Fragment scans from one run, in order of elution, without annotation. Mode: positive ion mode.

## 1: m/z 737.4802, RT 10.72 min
80.948 / 18
216.923 / 5
226.949 / 5
419.250 / 9
675.491 / 16
676.498 / 9
679.525 / 23
680.526 / 7
701.506 / 100
702.506 / 51
703.517 / 10
704.531 / 6
735.452 / 5
735.500 / 9

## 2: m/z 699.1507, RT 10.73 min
215.145 / 14
218.918 / 16
299.063 / 24
355.068 / 40
359.036 / 14
419.254 / 100
420.255 / 17
438.288 / 16
447.289 / 15
467.310 / 35
496.331 / 22
554.367 / 14
562.509 / 21
697.484 / 15

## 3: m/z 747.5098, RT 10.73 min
226.951 / 4
419.255 / 9
676.495 / 5
701.504 / 100
702.508 / 48
703.508 / 11

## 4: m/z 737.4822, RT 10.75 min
80.948 / 13
82.945 / 8
158.964 / 9
226.952 / 7
419.252 / 11
562.531 / 5
619.460 / 5
675.487 / 9
676.493 / 10
679.522 / 23
680.527 / 17
701.504 / 100
702.506 / 43
737.476 / 15

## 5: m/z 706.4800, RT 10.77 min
117.088 / 1
206.894 / 1
216.923 / 2
226.954 / 1
389.244 / 1
409.262 / 1
447.293 / 1
495.262 / 2
551.334 / 1
607.382 / 2
608.397 / 1
663.452 / 2
703.518 / 1
706.479 / 100

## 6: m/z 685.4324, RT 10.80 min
685.432 / 100

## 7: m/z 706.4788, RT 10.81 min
409.258 / 1
439.205 / 2
467.309 / 1
495.266 / 12
496.272 / 4
551.325 / 17
552.329 / 5
588.530 / 2
607.385 / 14
608.389 / 6
663.446 / 12
664.463 / 4
703.519 / 1
706.479 / 100

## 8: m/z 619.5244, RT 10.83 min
319.259 / 2
321.241 / 8
323.254 / 35
324.257 / 9
325.261 / 1
413.970 / 1
475.996 / 3
477.996 / 3
540.006 / 15
558.022 / 3
617.446 / 2
617.510 / 13
619.524 / 100

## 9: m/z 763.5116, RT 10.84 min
101.070 / 100
102.072 / 10
158.966 / 7
216.921 / 7
226.949 / 7
419.256 / 6
706.477 / 11
706.812 / 7

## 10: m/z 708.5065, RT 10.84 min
607.391 / 5
706.145 / 79
706.479 / 100
706.814 / 59

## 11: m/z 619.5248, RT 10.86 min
80.947 / 5
226.953 / 4
321.237 / 5
323.254 / 36
324.257 / 9
353.963 / 4
393.967 / 4
413.973 / 4
475.990 / 6
477.991 / 12
540.005 / 27
558.015 / 12
617.512 / 4
619.524 / 100

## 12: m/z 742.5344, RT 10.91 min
216.922 / 1
460.278 / 23
461.283 / 6
725.820 / 1
740.173 / 3
740.504 / 2
740.854 / 2
742.533 / 100

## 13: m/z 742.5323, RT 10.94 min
460.278 / 24
461.281 / 6
462.287 / 2
740.173 / 2
740.496 / 2
740.837 / 2
742.532 / 100

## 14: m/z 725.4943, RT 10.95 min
132.986 / 4
158.966 / 3
226.952 / 3
685.433 / 43
686.434 / 19
687.449 / 3
723.549 / 3
725.492 / 100

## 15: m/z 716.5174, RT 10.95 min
218.920 / 3
409.271 / 5
438.285 / 5
460.278 / 29
461.281 / 9
467.309 / 8
496.327 / 5
525.345 / 6
716.518 / 100

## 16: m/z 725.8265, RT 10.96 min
90.973 / 1
216.920 / 1
226.949 / 3
467.305 / 1
621.402 / 1
685.434 / 23
686.436 / 10
687.439 / 4
689.502 / 1
706.144 / 1
722.731 / 2
725.826 / 100

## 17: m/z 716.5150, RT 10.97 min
216.920 / 6
226.950 / 7
351.220 / 5
380.243 / 10
390.251 / 6
409.265 / 7
438.282 / 6
460.277 / 15
461.280 / 5
467.316 / 5
496.327 / 9
496.833 / 5
713.448 / 6
716.518 / 100

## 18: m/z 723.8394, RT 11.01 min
226.947 / 17
313.194 / 12
409.262 / 13
685.434 / 100
686.434 / 29
722.224 / 27

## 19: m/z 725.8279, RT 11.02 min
90.977 / 1
157.125 / 1
438.283 / 1
447.287 / 1
679.460 / 1
685.431 / 5
686.448 / 2
687.430 / 1
725.827 / 100

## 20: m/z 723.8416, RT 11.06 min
117.092 / 15
216.921 / 21
226.951 / 13
409.261 / 22
438.295 / 21
438.795 / 13
467.292 / 15
496.328 / 19
621.424 / 13
685.372 / 15
685.433 / 100
686.433 / 26
720.623 / 14

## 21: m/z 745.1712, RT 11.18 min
206.891 / 3
215.143 / 3
216.920 / 8
218.922 / 3
409.279 / 3
438.281 / 3
726.164 / 2
745.172 / 100

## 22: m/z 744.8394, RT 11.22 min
175.037 / 2
197.118 / 2
351.221 / 2
496.330 / 2
541.423 / 2
559.515 / 3
560.512 / 2
737.501 / 3
744.838 / 100

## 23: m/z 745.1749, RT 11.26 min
206.894 / 1
438.285 / 1
467.300 / 2
559.514 / 5
560.522 / 2
740.854 / 1
745.174 / 100

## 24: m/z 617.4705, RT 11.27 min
477.985 / 4
539.997 / 8
559.516 / 100
560.517 / 33
561.517 / 9
615.577 / 59

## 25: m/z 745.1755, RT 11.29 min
117.091 / 1
273.184 / 1
351.219 / 1
380.244 / 1
409.267 / 1
447.292 / 1
467.309 / 1
467.814 / 1
496.323 / 1
559.514 / 4
560.518 / 2
609.495 / 1
737.495 / 1
745.174 / 100

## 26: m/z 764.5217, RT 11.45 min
101.072 / 3
208.889 / 3
216.923 / 5
226.951 / 3
744.849 / 4
761.760 / 3
762.249 / 3
764.522 / 100

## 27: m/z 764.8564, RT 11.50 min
226.947 / 2
447.283 / 3
496.329 / 3
554.375 / 2
764.856 / 100

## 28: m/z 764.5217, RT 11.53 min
117.092 / 1
157.106 / 1
216.922 / 1
389.256 / 1
438.287 / 2
447.299 / 1
496.336 / 2
525.341 / 1
764.523 / 100

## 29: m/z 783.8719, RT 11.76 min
216.921 / 5
389.252 / 4
438.786 / 4
525.856 / 4
781.190 / 5
783.870 / 100

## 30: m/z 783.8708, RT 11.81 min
187.040 / 2
496.332 / 2
737.370 / 2
783.871 / 100

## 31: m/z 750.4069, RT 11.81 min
709.379 / 100
710.382 / 41
711.379 / 47
712.380 / 21

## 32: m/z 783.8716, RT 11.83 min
302.217 / 2
380.247 / 2
409.263 / 3
438.290 / 3
525.343 / 2
622.432 / 2
783.869 / 100

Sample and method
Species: Homo sapiens
Acquired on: maXis
Preparation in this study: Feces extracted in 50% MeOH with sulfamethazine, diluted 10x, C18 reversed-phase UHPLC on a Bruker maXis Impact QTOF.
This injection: material: feces; method: C18 RP-UHPLC, Bruker maXis Impact; clinical group: HIV infection with opioid and methamphetamine addiction; treatment: no buffer; extract: 50% methanol
Project: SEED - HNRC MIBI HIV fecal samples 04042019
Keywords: CMI, SEED, HIV, fecal, Human
MassIVE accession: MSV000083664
